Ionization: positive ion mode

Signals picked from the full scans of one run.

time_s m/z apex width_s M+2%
1013 729.694 1.9e1 7 -
1014 675.635 4.5e1 9 -
1014 523.495 4.3e1 14 -
1014 371.305 3.7e1 3 -
1014 701.686 2.6e1 6 -
1014 415.283 2.2e1 6 -
1014 493.450 2.1e1 5 -
1014 111.019 1.8e1 5 -
1014 727.660 1.5e1 4 -
1014 800.792 1.2e1 4 -
1014 597.599 5.5e1 5 -
1014 547.497 3.9e1 5 -
1015 638.653 6.8e1 7 -
1015 656.603 5.9e1 10 -
1015 629.564 5.1e1 11 -
1015 566.891 4.2e1 5 -
1015 572.508 4.1e1 5 -
1015 511.505 2.9e1 5 -
1015 497.480 2.2e1 13 -
1015 575.406 2.2e1 5 -
1015 528.446 1.4e1 2 -
1015 476.407 1.3e1 5 -
1015 651.639 5.6e1 4 -
1015 688.656 5.4e1 6 -
1015 706.706 4.5e1 4 -
1015 149.929 1.6e1 12 -
1015 767.725 1.5e1 4 -
1016 581.580 6.7e1 9 -
1016 614.551 5.8e1 5 -
1016 566.882 5.0e1 9 -
1016 559.483 4.4e1 4 -
1016 718.702 4.4e1 8 -
1016 634.871 3.8e1 8 -
1016 770.815 3.2e1 6 -
1016 170.095 2.1e1 10 -
1016 490.437 1.9e1 4 -
1016 694.711 4.6e1 4 -
1016 710.651 2.7e1 5 -
1016 486.493 1.8e1 4 -
1016 741.876 1.7e1 5 -
1017 692.702 4.7e1 5 -
1017 539.532 4.5e1 5 -
1017 535.495 4.2e1 18 -
1017 533.471 3.5e1 5 -
1017 584.610 3.4e1 10 -
1017 541.540 3.1e1 7 -
1017 715.682 2.6e1 6 -
1017 478.422 2.2e1 6 -
1017 357.259 2.0e1 5 -
1017 768.725 1.8e1 4 -
1017 609.595 7.2e1 2 -
1017 704.688 4.9e1 4 -
1017 627.550 4.1e1 6 -
1017 532.492 3.6e1 4 -
1017 556.583 3.4e1 3 -
1017 495.468 2.8e1 6 -
1018 496.477 4.7e1 8 -
1018 443.333 4.3e1 4 -
1018 146.983 3.9e1 6 -
1018 529.422 3.2e1 5 -
1018 726.671 3.2e1 4 -
1018 527.536 2.7e1 7 -
1018 605.882 2.4e1 6 -
1018 938.746 2.0e1 3 -
1018 631.580 6.2e1 8 -
1018 642.595 5.3e1 5 -
1018 612.536 3.7e1 5 -
1018 716.708 3.2e1 6 -
1018 613.645 1.3e1 3 -
1019 685.434 4.0e1 3 -
1019 559.498 3.2e1 3 -
1019 756.710 2.7e1 6 -
1019 688.670 5.6e1 5 -
1019 718.691 4.4e1 4 -
1019 719.716 2.9e1 5 -
1019 103.955 2.6e1 21 -
1019 570.463 2.6e1 4 -
1019 338.520 1.6e1 3 -
1020 697.651 5.8e1 6 -
1020 585.509 3.1e1 5 -
1020 303.301 3.0e1 3 -
1020 557.461 2.9e1 3 -
1020 567.564 5.6e1 4 -
1020 284.186 3.8e1 3 -
1020 492.454 3.0e1 5 -
1020 408.322 2.1e1 4 -
1021 591.554 6.8e1 9 -
1021 498.897 5.2e1 15 -
1021 226.181 4.3e1 4 -
1021 313.331 3.0e1 3 -
1021 530.474 2.1e1 7 -
1021 539.525 5.3e1 5 -
1021 698.639 5.2e1 6 -
1021 507.452 3.1e1 4 -
1021 480.455 2.8e1 5 -
1021 193.164 2.1e1 3 -
1021 673.881 1.9e1 6 -
1021 415.280 1.9e1 3 -
1022 774.760 2.3e1 6 -
1022 452.419 2.1e1 9 -
1022 147.931 1.9e1 6 -
1022 498.501 4.3e1 13 -
1022 669.594 3.6e1 5 -
1022 758.728 2.3e1 4 -
1023 570.585 4.9e1 8 -
1023 714.681 4.7e1 6 -
1023 583.596 4.1e1 4 -
1023 585.501 4.1e1 4 -
1023 584.507 3.0e1 12 -
1023 561.503 5.0e1 6 -
1023 721.574 4.6e1 6 -
1023 513.517 3.0e1 4 -
1023 304.973 1.8e1 4 -
1023 527.412 1.5e1 4 -
1024 577.534 6.7e1 9 -
1024 558.490 5.0e1 4 -
1024 730.705 4.8e1 9 -
1024 728.713 4.7e1 4 -
1024 770.822 4.6e1 6 -
1024 530.463 3.2e1 5 -
1024 803.788 2.5e1 4 -
1024 449.373 1.9e1 3 -
1024 704.702 6.9e1 12 -
1024 656.608 6.7e1 6 -
1024 625.648 5.0e1 5 -
1024 518.468 4.7e1 5 -
1024 469.924 4.6e1 10 -
1024 525.515 4.5e1 30 -
1024 542.558 4.5e1 12 -
1024 523.502 4.4e1 3 -
1024 146.979 4.3e1 8 -
1024 702.867 4.2e1 4 -
1024 605.893 2.8e1 7 -
1024 505.450 2.7e1 4 -
1024 472.489 1.8e1 4 -
1025 144.980 7.2e1 5 -
1025 575.526 6.2e1 10 -
1025 496.479 5.6e1 5 -
1025 555.560 5.1e1 4 -
1025 527.529 3.3e1 6 -
1025 756.724 3.1e1 6 -
1025 468.446 2.6e1 7 -
1025 313.238 2.4e1 4 -
1025 486.501 2.3e1 6 -
1025 663.647 6.7e1 18 -
1025 631.591 6.6e1 10 -
1025 498.892 6.5e1 5 -
1025 615.554 6.5e1 13 -
1025 684.639 5.9e1 7 -
1025 700.663 5.8e1 9 -
1025 655.585 5.7e1 4 -
1025 525.509 5.2e1 12 -
1025 544.477 3.6e1 13 -
1025 482.456 3.6e1 3 -
1025 784.774 2.0e1 7 -
1026 563.527 7.0e1 24 -
1026 677.676 5.4e1 3 -
1026 556.572 5.2e1 4 -
1026 720.729 4.8e1 5 -
1026 712.671 3.5e1 4 -
1026 938.746 2.2e1 4 -
1026 493.446 2.2e1 5 -
1026 147.930 2.1e1 8 -
1026 327.254 2.1e1 5 -
1026 583.466 1.9e1 4 -
1026 749.766 1.5e1 4 -
1026 656.596 6.7e1 6 -
1026 611.618 5.9e1 5 -
1026 558.494 5.8e1 7 -
1026 802.788 4.6e1 5 -
1026 685.640 4.2e1 10 -
1026 683.611 4.1e1 3 -
1026 699.643 3.7e1 4 -
1026 495.462 3.6e1 11 -
1026 906.830 3.2e1 7 -
1026 673.881 2.9e1 6 -
1026 294.943 1.8e1 6 -
1027 589.537 7.3e1 14 -
1027 572.510 6.5e1 8 -
1027 549.511 6.5e1 22 -
1027 498.494 5.5e1 7 -
1027 634.877 5.4e1 6 -
1027 730.699 5.3e1 9 -
1027 770.839 4.9e1 4 -
1027 533.471 4.2e1 6 -
1027 724.666 3.9e1 6 -
1027 870.772 2.8e1 12 -
1027 498.903 7.3e1 4 -
1027 532.474 7.0e1 10 -
1027 670.628 6.8e1 5 -
1027 587.519 5.8e1 9 -
1027 679.692 4.8e1 17 -
1027 557.482 3.8e1 4 -
1027 685.619 3.5e1 8 -
1027 103.958 2.4e1 9 -
1027 556.467 2.3e1 4 -
1027 772.747 2.3e1 3 -
1027 569.452 2.2e1 5 -
1027 449.380 2.1e1 5 -
1027 877.830 1.6e1 5 -
